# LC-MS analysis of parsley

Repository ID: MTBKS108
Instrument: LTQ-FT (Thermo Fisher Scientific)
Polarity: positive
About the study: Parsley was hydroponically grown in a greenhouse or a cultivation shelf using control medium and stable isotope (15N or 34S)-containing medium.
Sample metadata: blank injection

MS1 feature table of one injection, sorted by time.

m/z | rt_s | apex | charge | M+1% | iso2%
409.268 | 6101 | 1.3e4 | - | - | -
540.302 | 6101 | 1.2e4 | - | - | -
266.233 | 6104 | 1.8e4 | - | - | -
581.573 | 6106 | 3.0e4 | - | - | -
649.990 | 6106 | 2.8e4 | - | - | -
680.481 | 6106 | 1.2e4 | - | - | -
581.607 | 6108 | 2.7e4 | - | - | -
476.329 | 6108 | 1.6e4 | - | - | -
476.286 | 6108 | 1.3e4 | - | - | -
628.196 | 6108 | 1.2e4 | - | - | -
643.588 | 6110 | 1.5e5 | - | - | -
666.604 | 6110 | 1.4e5 | 1 | 42 | -
937.863 | 6110 | 2.9e4 | - | - | -
1288.176 | 6110 | 2.3e4 | - | - | -
1250.151 | 6110 | 2.0e4 | - | - | -
677.023 | 6110 | 1.8e4 | - | - | -
654.577 | 6110 | 1.7e4 | - | - | -
839.165 | 6110 | 1.4e4 | - | - | -
356.465 | 6110 | 1.4e4 | - | - | -
789.297 | 6110 | 1.3e4 | - | - | -
653.573 | 6116 | 4.4e4 | - | - | -
526.194 | 6116 | 3.6e4 | - | - | -
1381.189 | 6116 | 2.2e4 | - | - | -
266.233 | 6116 | 1.8e4 | - | - | -
249.206 | 6116 | 1.6e4 | - | - | -
478.302 | 6116 | 1.3e4 | - | - | -
789.273 | 6116 | 1.2e4 | - | - | -
616.443 | 6116 | 1.2e4 | - | - | -
552.494 | 6118 | 2.3e4 | - | - | -
271.188 | 6122 | 2.5e4 | - | - | -
586.468 | 6122 | 1.2e4 | - | - | -
690.629 | 6125 | 2.5e4 | - | - | -
480.445 | 6125 | 2.1e4 | - | - | -
478.265 | 6127 | 1.2e4 | - | - | -
391.285 | 6129 | 1.5e4 | - | - | -
356.456 | 6131 | 1.3e4 | - | - | -
526.179 | 6133 | 3.7e4 | - | - | -
649.980 | 6133 | 3.2e4 | - | - | -
480.426 | 6133 | 2.5e4 | - | - | -
613.872 | 6133 | 2.3e4 | - | - | -
736.644 | 6133 | 2.0e4 | - | - | -
520.716 | 6133 | 1.7e4 | - | - | -
409.253 | 6133 | 1.7e4 | - | - | -
792.444 | 6133 | 1.5e4 | - | - | -
562.953 | 6135 | 3.7e4 | - | - | -
962.247 | 6135 | 3.5e4 | - | - | -
560.322 | 6135 | 2.4e4 | - | - | -
938.866 | 6135 | 2.3e4 | - | - | -
563.835 | 6135 | 2.2e4 | - | - | -
552.516 | 6135 | 2.0e4 | - | - | -
483.073 | 6135 | 1.7e4 | - | - | -
846.073 | 6135 | 1.6e4 | - | - | -
520.339 | 6135 | 1.5e4 | 2 | 48 | -
604.406 | 6135 | 1.3e4 | - | - | -
670.581 | 6135 | 1.3e4 | - | - | -
464.286 | 6135 | 1.3e4 | - | - | -
450.506 | 6135 | 1.2e4 | - | - | -
572.453 | 6135 | 1.2e4 | - | - | -
486.415 | 6135 | 1.2e4 | - | - | -
843.098 | 6137 | 3.6e4 | - | - | -
613.891 | 6137 | 3.0e4 | - | - | -
517.718 | 6137 | 2.8e4 | - | - | -
561.196 | 6137 | 2.8e4 | - | - | -
271.188 | 6137 | 2.2e4 | - | - | -
1127.640 | 6137 | 2.2e4 | - | - | -
1124.116 | 6137 | 2.2e4 | - | - | -
841.127 | 6137 | 2.1e4 | - | - | -
502.276 | 6137 | 1.5e4 | - | - | -
508.312 | 6137 | 1.4e4 | - | - | -
670.563 | 6137 | 1.2e4 | - | - | -
581.573 | 6139 | 4.5e4 | - | - | -
649.990 | 6139 | 3.8e4 | - | - | -
959.680 | 6139 | 3.1e4 | - | - | -
750.206 | 6139 | 2.9e4 | - | - | -
690.616 | 6139 | 2.8e4 | - | - | -
1120.614 | 6139 | 2.6e4 | - | - | -
1122.362 | 6139 | 2.3e4 | - | - | -
747.090 | 6139 | 2.2e4 | - | - | -
847.069 | 6139 | 1.6e4 | - | - | -
1004.507 | 6139 | 1.6e4 | - | - | -
249.206 | 6139 | 1.4e4 | - | - | -
502.268 | 6139 | 1.3e4 | - | - | -
356.450 | 6139 | 1.2e4 | - | - | -
964.828 | 6141 | 3.5e4 | - | - | -
967.422 | 6141 | 2.9e4 | - | - | -
581.600 | 6141 | 2.8e4 | - | - | -
526.208 | 6141 | 2.6e4 | - | - | -
1104.999 | 6141 | 2.0e4 | - | - | -
422.290 | 6141 | 1.8e4 | - | - | -
1125.875 | 6141 | 1.8e4 | - | - | -
427.246 | 6141 | 1.6e4 | - | - | -
482.102 | 6141 | 1.5e4 | - | - | -
850.253 | 6143 | 1.5e4 | - | - | -
613.880 | 6145 | 3.1e4 | - | - | -
736.652 | 6145 | 2.6e4 | - | - | -
1104.951 | 6145 | 2.0e4 | - | - | -
266.233 | 6145 | 1.9e4 | - | - | -
1055.301 | 6145 | 1.3e4 | - | - | -
334.848 | 6145 | 1.3e4 | - | - | -
650.009 | 6147 | 3.7e4 | - | - | -
552.510 | 6147 | 2.0e4 | - | - | -
581.563 | 6149 | 3.8e4 | - | - | -
690.600 | 6149 | 2.2e4 | - | - | -
552.485 | 6149 | 1.9e4 | - | - | -
441.991 | 6149 | 1.7e4 | - | - | -
517.346 | 6149 | 1.4e4 | - | - | -
381.030 | 6149 | 1.2e4 | - | - | -
664.607 | 6151 | 3.6e4 | 1 | 43 | -
409.269 | 6151 | 1.5e4 | - | - | -
335.295 | 6151 | 1.4e4 | - | - | -
392.228 | 6151 | 1.4e4 | - | - | -
352.321 | 6153 | 8.1e5 | 1 | 19 | 2
581.582 | 6153 | 2.9e4 | - | - | -
390.277 | 6153 | 2.1e4 | - | - | -
1104.978 | 6153 | 1.7e4 | - | - | -
397.379 | 6153 | 1.5e4 | - | - | -
374.303 | 6156 | 1.9e5 | 1 | 21 | -
383.363 | 6156 | 4.9e4 | 1 | 26 | -
703.636 | 6156 | 3.7e4 | 1 | 42 | -
725.618 | 6156 | 2.8e4 | 1 | 67 | -
452.385 | 6156 | 2.1e4 | - | - | -
410.374 | 6156 | 1.8e4 | - | - | -
1004.527 | 6156 | 1.5e4 | - | - | -
526.180 | 6158 | 2.2e4 | - | - | -
518.838 | 6158 | 1.6e4 | - | - | -
271.188 | 6160 | 2.3e4 | - | - | -
427.246 | 6160 | 1.7e4 | - | - | -
650.018 | 6164 | 3.5e4 | - | - | -
613.905 | 6164 | 2.6e4 | - | - | -
736.683 | 6164 | 2.3e4 | - | - | -
690.642 | 6164 | 2.2e4 | - | - | -
850.014 | 6164 | 1.7e4 | - | - | -
409.279 | 6164 | 1.6e4 | - | - | -
1054.300 | 6164 | 1.3e4 | - | - | -
480.463 | 6164 | 1.3e4 | - | - | -
581.604 | 6166 | 3.8e4 | - | - | -
650.026 | 6166 | 3.4e4 | - | - | -
526.214 | 6166 | 3.2e4 | - | - | -
613.916 | 6166 | 2.6e4 | - | - | -
480.455 | 6166 | 2.6e4 | - | - | -
552.519 | 6166 | 1.9e4 | - | - | -
526.225 | 6166 | 1.7e4 | - | - | -
581.617 | 6166 | 1.7e4 | - | - | -
850.032 | 6166 | 1.6e4 | - | - | -
789.305 | 6166 | 1.2e4 | - | - | -
581.599 | 6168 | 3.9e4 | - | - | -
526.208 | 6168 | 3.4e4 | - | - | -
1105.005 | 6168 | 2.0e4 | - | - | -
266.233 | 6170 | 1.7e4 | - | - | -
556.494 | 6170 | 1.2e4 | - | - | -
480.281 | 6172 | 1.3e4 | - | - | -
420.260 | 6172 | 1.2e4 | - | - | -
554.177 | 6174 | 4.2e4 | 1 | 39 | 23
682.461 | 6174 | 3.9e4 | 1 | 32 | -
409.273 | 6174 | 1.3e4 | - | - | -
581.589 | 6176 | 3.8e4 | - | - | -
613.897 | 6176 | 2.8e4 | - | - | -
480.445 | 6176 | 2.7e4 | - | - | -
1104.986 | 6176 | 2.1e4 | - | - | -
849.998 | 6176 | 1.9e4 | - | - | -
481.135 | 6176 | 1.9e4 | - | - | -
712.471 | 6176 | 1.8e4 | - | - | -
1004.545 | 6176 | 1.7e4 | - | - | -
920.830 | 6176 | 1.3e4 | - | - | -
409.269 | 6176 | 1.3e4 | - | - | -
789.286 | 6176 | 1.3e4 | - | - | -
611.605 | 6176 | 1.2e4 | - | - | -
736.672 | 6178 | 2.6e4 | - | - | -
690.629 | 6178 | 2.3e4 | - | - | -
442.010 | 6178 | 1.6e4 | - | - | -
443.226 | 6178 | 1.4e4 | - | - | -
468.281 | 6178 | 1.3e4 | - | - | -
696.476 | 6178 | 1.3e4 | 1 | 56 | -
1004.531 | 6178 | 1.2e4 | - | - | -
481.242 | 6178 | 1.2e4 | - | - | -
480.438 | 6180 | 2.6e4 | - | - | -
552.499 | 6180 | 2.1e4 | - | - | -
518.464 | 6180 | 1.7e4 | - | - | -
356.457 | 6180 | 1.3e4 | - | - | -
1227.752 | 6180 | 1.2e4 | - | - | -
409.263 | 6182 | 1.5e4 | - | - | -
736.652 | 6184 | 2.2e4 | - | - | -
1104.963 | 6184 | 1.7e4 | - | - | -
613.879 | 6192 | 2.2e4 | - | - | -
690.611 | 6192 | 1.7e4 | - | - | -
436.254 | 6192 | 1.2e4 | - | - | -
271.188 | 6194 | 3.1e4 | - | - | -
649.998 | 6203 | 2.3e4 | - | - | -
736.662 | 6203 | 1.5e4 | - | - | -
690.622 | 6203 | 1.4e4 | - | - | -
849.990 | 6203 | 1.2e4 | - | - | -
266.233 | 6207 | 1.9e4 | - | - | -
581.561 | 6213 | 2.4e4 | - | - | -
526.176 | 6213 | 2.3e4 | - | - | -
480.425 | 6213 | 1.6e4 | - | - | -
552.488 | 6213 | 1.3e4 | - | - | -
271.188 | 6215 | 3.2e4 | - | - | -
1381.218 | 6219 | 1.9e4 | - | - | -
1227.756 | 6219 | 1.2e4 | - | - | -
526.214 | 6224 | 2.5e4 | - | - | -
581.557 | 6226 | 2.6e4 | - | - | -
649.974 | 6226 | 2.4e4 | - | - | -
352.321 | 6228 | 2.5e4 | 1 | 23 | -
581.596 | 6230 | 3.5e4 | - | - | -
581.574 | 6234 | 2.6e4 | - | - | -
649.995 | 6234 | 2.2e4 | - | - | -
613.882 | 6234 | 2.0e4 | - | - | -
1104.969 | 6234 | 1.5e4 | - | - | -
552.499 | 6234 | 1.4e4 | - | - | -
480.433 | 6236 | 1.8e4 | - | - | -
650.027 | 6238 | 2.5e4 | - | - | -
552.524 | 6238 | 1.5e4 | - | - | -
1227.763 | 6242 | 1.2e4 | - | - | -
581.590 | 6244 | 3.2e4 | - | - | -
1381.228 | 6244 | 1.9e4 | - | - | -
850.002 | 6244 | 1.4e4 | - | - | -
613.901 | 6246 | 2.4e4 | - | - | -
1104.996 | 6246 | 1.7e4 | - | - | -
409.272 | 6246 | 1.2e4 | - | - | -
581.581 | 6251 | 3.3e4 | - | - | -
649.999 | 6251 | 3.1e4 | - | - | -
480.439 | 6251 | 2.1e4 | - | - | -
690.622 | 6251 | 2.0e4 | - | - | -
256.264 | 6251 | 1.7e4 | - | - | -
526.195 | 6253 | 2.8e4 | - | - | -
442.012 | 6257 | 1.3e4 | - | - | -
581.601 | 6261 | 2.9e4 | - | - | -
526.213 | 6261 | 2.7e4 | - | - | -
480.456 | 6261 | 2.0e4 | - | - | -
552.523 | 6261 | 1.8e4 | - | - | -
581.617 | 6263 | 3.1e4 | - | - | -
650.041 | 6263 | 2.9e4 | - | - | -
526.227 | 6263 | 2.8e4 | - | - | -
613.929 | 6263 | 1.9e4 | - | - | -
482.458 | 6263 | 1.3e4 | - | - | -
850.038 | 6265 | 1.5e4 | - | - | -
266.233 | 6267 | 2.1e4 | - | - | -
690.649 | 6269 | 1.9e4 | - | - | -
409.284 | 6269 | 1.2e4 | - | - | -
480.441 | 6273 | 2.3e4 | - | - | -
552.501 | 6273 | 1.8e4 | - | - | -
849.998 | 6273 | 1.3e4 | - | - | -
526.220 | 6276 | 3.1e4 | - | - | -
480.464 | 6276 | 2.3e4 | - | - | -
613.921 | 6276 | 2.2e4 | - | - | -
552.531 | 6276 | 1.9e4 | - | - | -
581.609 | 6278 | 3.3e4 | - | - | -
736.697 | 6278 | 2.2e4 | - | - | -
442.025 | 6278 | 1.4e4 | - | - | -
650.026 | 6280 | 2.6e4 | - | - | -
613.913 | 6280 | 2.4e4 | - | - | -
356.470 | 6280 | 1.2e4 | - | - | -
354.337 | 6282 | 1.5e4 | - | - | -
266.233 | 6286 | 2.4e4 | - | - | -
924.272 | 6286 | 1.3e4 | - | - | -
526.191 | 6288 | 2.7e4 | - | - | -
613.887 | 6288 | 2.3e4 | - | - | -
1381.196 | 6288 | 2.0e4 | - | - | -
282.279 | 6288 | 1.7e4 | - | - | -
540.448 | 6290 | 1.2e4 | - | - | -
526.183 | 6292 | 2.4e4 | - | - | -
480.428 | 6294 | 1.5e4 | - | - | -
776.234 | 6294 | 1.4e4 | - | - | -
849.980 | 6294 | 1.2e4 | - | - | -
650.011 | 6297 | 2.2e4 | - | - | -
834.541 | 6297 | 2.0e4 | 1 | 46 | -
496.422 | 6297 | 1.2e4 | - | - | -
581.602 | 6299 | 1.9e4 | - | - | -
526.210 | 6299 | 1.7e4 | - | - | -
552.503 | 6299 | 1.4e4 | - | - | -
480.454 | 6299 | 1.3e4 | - | - | -
650.002 | 6301 | 2.7e4 | - | - | -
736.664 | 6301 | 1.9e4 | - | - | -
649.990 | 6306 | 1.2e4 | - | - | -
354.319 | 6308 | 5.1e4 | - | - | -
391.284 | 6308 | 3.2e4 | 1 | 24 | -
512.273 | 6308 | 3.1e4 | - | - | -
681.481 | 6308 | 2.6e4 | - | - | -
438.218 | 6308 | 2.4e4 | - | - | -
471.247 | 6308 | 1.8e4 | - | - | -
413.266 | 6308 | 1.2e4 | - | - | -
526.222 | 6310 | 1.4e4 | - | - | -
613.898 | 6310 | 1.3e4 | - | - | -
581.602 | 6312 | 1.6e4 | - | - | -
736.688 | 6312 | 1.2e4 | - | - | -
690.624 | 6314 | 1.6e4 | - | - | -
650.020 | 6318 | 2.0e4 | - | - | -
526.203 | 6321 | 2.6e4 | - | - | -
581.582 | 6321 | 2.4e4 | - | - | -
526.194 | 6321 | 2.3e4 | - | - | -
649.998 | 6321 | 1.8e4 | - | - | -
552.520 | 6321 | 1.4e4 | - | - | -
845.081 | 6321 | 1.3e4 | - | - | -
